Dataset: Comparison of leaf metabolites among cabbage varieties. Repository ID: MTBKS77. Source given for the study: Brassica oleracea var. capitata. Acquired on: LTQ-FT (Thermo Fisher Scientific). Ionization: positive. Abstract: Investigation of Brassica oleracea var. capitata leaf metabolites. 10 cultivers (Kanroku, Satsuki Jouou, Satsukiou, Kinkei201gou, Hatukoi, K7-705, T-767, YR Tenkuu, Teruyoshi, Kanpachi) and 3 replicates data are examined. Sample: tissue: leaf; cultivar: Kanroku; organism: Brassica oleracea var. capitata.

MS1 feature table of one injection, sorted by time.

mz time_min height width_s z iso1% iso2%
811.902 38.26 1.1e4 16 - - -
378.018 38.26 7.0e3 45 - - -
470.357 38.29 3.2e4 327 - - -
612.208 38.29 1.7e4 60 - - -
727.329 38.29 1.0e4 33 - - -
727.509 38.29 9.9e3 25 - - -
143.118 38.29 8.6e3 16 - - -
609.325 38.29 6.5e3 18 - - -
493.117 38.32 1.4e4 72 - - -
615.404 38.35 1.4e4 13 - - -
1119.654 38.35 1.3e4 24 - - -
449.266 38.38 2.8e4 29 - - -
466.293 38.38 9.9e3 18 - - -
665.494 38.41 3.0e4 219 - - -
1123.750 38.41 9.3e3 24 - - -
758.570 38.41 8.8e3 13 - - -
726.389 38.41 8.2e3 16 - - -
308.000 38.44 2.1e4 15 - - -
377.047 38.44 9.3e3 26 - - -
343.266 38.44 8.8e3 68 - - -
540.622 38.44 8.6e3 11 - - -
381.035 38.47 3.7e4 18 - - -
1119.766 38.47 8.5e3 27 - - -
378.018 38.47 6.6e3 31 - - -
266.232 38.50 3.5e4 6 1 16 -
1119.648 38.50 1.6e4 152 - - -
1102.621 38.50 1.0e4 29 - - -
379.044 38.53 1.3e4 24 - - -
541.615 38.53 1.1e4 9 - - -
1118.795 38.53 8.1e3 20 - - -
780.554 38.59 8.8e3 11 - - -
236.187 38.59 8.0e3 20 - - -
327.271 38.62 1.3e4 42 - - -
389.111 38.62 1.2e4 35 - - -
1120.653 38.62 9.7e3 35 - - -
810.954 38.62 6.3e3 13 - - -
1146.755 38.65 1.1e4 24 - - -
381.035 38.68 3.8e4 20 - - -
266.232 38.68 3.6e4 37 - - -
309.997 38.68 1.7e4 24 - - -
540.622 38.68 6.3e3 29 - - -
379.029 38.71 1.4e4 58 - - -
249.206 38.71 1.3e4 29 - - -
469.339 38.71 8.7e3 99 - - -
376.287 38.71 8.2e3 44 - - -
811.878 38.71 8.1e3 15 - - -
834.521 38.74 1.2e4 17 - - -
382.029 38.78 2.8e4 28 - - -
726.345 38.78 1.5e4 15 - - -
1124.723 38.84 1.0e4 49 - - -
739.453 38.87 9.2e3 20 - - -
254.089 38.87 8.0e3 27 - - -
308.000 38.90 2.6e4 13 - - -
811.376 38.90 2.1e4 255 - - -
198.185 38.90 9.2e3 11 - - -
267.235 38.90 6.7e3 11 - - -
608.267 38.93 1.3e4 55 - - -
315.093 38.93 1.1e4 11 - - -
249.206 38.96 1.4e4 15 - - -
381.026 38.96 7.6e3 15 - - -
376.043 38.99 5.0e4 33 - - -
143.118 38.99 9.6e3 40 - - -
726.390 38.99 6.9e3 35 - - -
628.194 39.02 1.6e4 28 - - -
601.349 39.02 1.5e4 44 - - -
609.291 39.05 4.9e4 44 - - -
382.029 39.05 2.5e4 24 - - -
540.604 39.05 1.3e4 18 - - -
836.537 39.05 1.3e4 128 - - -
811.902 39.05 1.2e4 11 - - -
726.377 39.05 9.7e3 33 - - -
712.491 39.05 8.8e3 11 - - -
727.329 39.05 7.3e3 51 - - -
249.206 39.08 1.8e4 16 - - -
223.532 39.11 1.5e4 9 - - -
611.265 39.11 9.7e3 16 - - -
545.943 39.14 1.4e4 38 3 93 -
1102.621 39.14 1.0e4 35 - - -
1124.753 39.14 6.6e3 66 - - -
728.366 39.17 1.4e4 35 - - -
1120.658 39.17 7.7e3 16 - - -
235.165 39.17 6.8e3 9 - - -
266.232 39.20 4.4e4 7 - - -
380.037 39.20 2.0e4 35 - - -
597.487 39.20 1.2e4 22 - - -
235.185 39.20 9.1e3 33 - - -
721.444 39.20 8.0e3 13 - - -
618.377 39.23 8.8e3 15 - - -
308.000 39.26 2.3e4 24 - - -
758.496 39.26 9.4e3 13 - - -
381.035 39.29 3.6e4 29 - - -
309.997 39.29 1.7e4 16 - - -
609.238 39.29 1.2e4 29 - - -
603.365 39.29 1.1e4 73 - - -
540.622 39.32 7.8e3 16 - - -
341.250 39.35 1.4e4 46 - - -
812.419 39.35 1.3e4 29 - - -
811.440 39.35 9.2e3 24 - - -
266.232 39.38 3.7e4 27 - - -
249.206 39.38 1.9e4 13 - - -
835.517 39.38 9.5e3 42 - - -
198.185 39.38 7.3e3 16 - - -
338.341 39.41 2.1e4 31 - - -
810.939 39.44 1.4e4 106 - - -
1101.766 39.44 1.1e4 55 - - -
810.453 39.44 1.1e4 62 - - -
478.292 39.50 4.4e4 9 1 28 -
480.157 39.50 1.5e4 15 - - -
235.186 39.50 7.0e3 15 - - -
612.289 39.54 1.3e4 71 - - -
308.000 39.57 2.4e4 36 - - -
309.997 39.57 2.0e4 13 - - -
811.902 39.57 1.3e4 25 - - -
664.463 39.57 1.3e4 158 - - -
694.452 39.57 1.1e4 73 - - -
640.286 39.57 1.0e4 13 - - -
1218.773 39.57 7.5e3 11 - - -
835.534 39.60 2.7e4 85 - - -
628.194 39.60 1.2e4 22 - - -
380.040 39.63 2.0e4 55 - - -
1124.723 39.63 1.2e4 20 - - -
810.955 39.63 1.0e4 29 2 70 -
224.185 39.63 1.0e4 77 - - -
381.028 39.63 6.8e3 24 - - -
551.351 39.66 4.2e4 82 - - -
249.206 39.66 1.9e4 33 - - -
1118.764 39.69 1.6e4 15 1 58 -
780.553 39.69 1.2e4 55 - - -
343.266 39.69 1.2e4 20 - - -
381.035 39.75 3.7e4 20 - - -
380.028 39.75 2.6e4 20 - - -
696.469 39.75 1.0e4 33 - - -
382.029 39.78 3.0e4 40 - - -
327.271 39.78 1.7e4 26 - - -
707.432 39.78 7.0e3 53 - - -
726.377 39.81 1.0e4 26 - - -
540.622 39.81 8.0e3 24 - - -
1119.766 39.84 9.1e3 15 - - -
609.234 39.84 8.4e3 31 - - -
839.500 39.84 8.1e3 15 - - -
551.329 39.84 6.6e3 13 - - -
541.274 39.87 1.2e4 27 3 78 -
1125.607 39.87 1.0e4 20 - - -
266.232 39.90 4.1e4 44 - - -
545.943 39.90 1.8e4 13 - - -
315.093 39.90 1.6e4 46 - - -
632.400 39.90 1.3e4 74 - - -
379.043 39.90 1.2e4 16 - - -
728.366 39.90 1.1e4 36 - - -
469.348 39.90 9.0e3 13 - - -
818.914 39.93 1.5e4 117 - - -
480.157 39.93 1.3e4 38 - - -
376.287 39.93 1.0e4 20 - - -
810.955 39.93 7.6e3 9 - - -
812.418 39.96 1.1e4 15 - - -
540.957 39.96 9.3e3 29 - - -
780.552 39.99 1.1e4 11 - - -
359.261 39.99 8.8e3 46 - - -
611.263 39.99 7.5e3 22 - - -
520.322 39.99 7.3e3 9 - - -
309.997 40.05 2.4e4 31 - - -
253.086 40.09 2.9e4 39 - - -
1495.747 40.09 1.5e4 24 - - -
343.266 40.09 1.1e4 38 - - -
332.279 40.12 2.4e4 11 - - -
608.267 40.12 1.2e4 9 - - -
726.345 40.12 1.1e4 22 - - -
541.281 40.14 3.5e4 158 - - -
376.305 40.14 3.5e4 7 1 30 -
641.270 40.14 1.4e4 46 - - -
664.464 40.14 9.9e3 28 - - -
338.341 40.18 3.5e4 37 - - -
376.022 40.18 1.0e4 13 - - -
249.206 40.21 1.7e4 11 - - -
223.536 40.21 9.0e3 16 - - -
1125.611 40.21 8.3e3 27 - - -
1102.622 40.21 7.0e3 23 - - -
541.615 40.24 1.2e4 22 - - -
585.282 40.24 7.9e3 9 - - -
610.211 40.27 9.5e3 45 - - -
308.000 40.30 3.0e4 26 - - -
449.266 40.30 1.5e4 20 - - -
696.467 40.30 1.2e4 21 - - -
1119.768 40.30 1.1e4 9 - - -
694.452 40.30 1.1e4 32 - - -
551.351 40.33 3.5e4 19 2 63 -
833.473 40.33 6.3e3 25 - - -
338.341 40.36 4.4e4 14 - - -
1134.742 40.36 9.8e3 11 - - -
308.000 40.39 2.6e4 7 - - -
345.282 40.39 1.5e4 31 - - -
376.287 40.39 1.1e4 14 - - -
1125.727 40.39 6.4e3 11 - - -
382.029 40.41 2.5e4 26 - - -
309.997 40.41 2.1e4 19 - - -
249.206 40.41 1.8e4 19 - - -
420.332 40.41 1.5e4 13 - - -
1124.754 40.44 7.6e3 45 - - -
1139.695 40.44 6.3e3 10 - - -
299.149 40.47 3.6e4 7 - - -
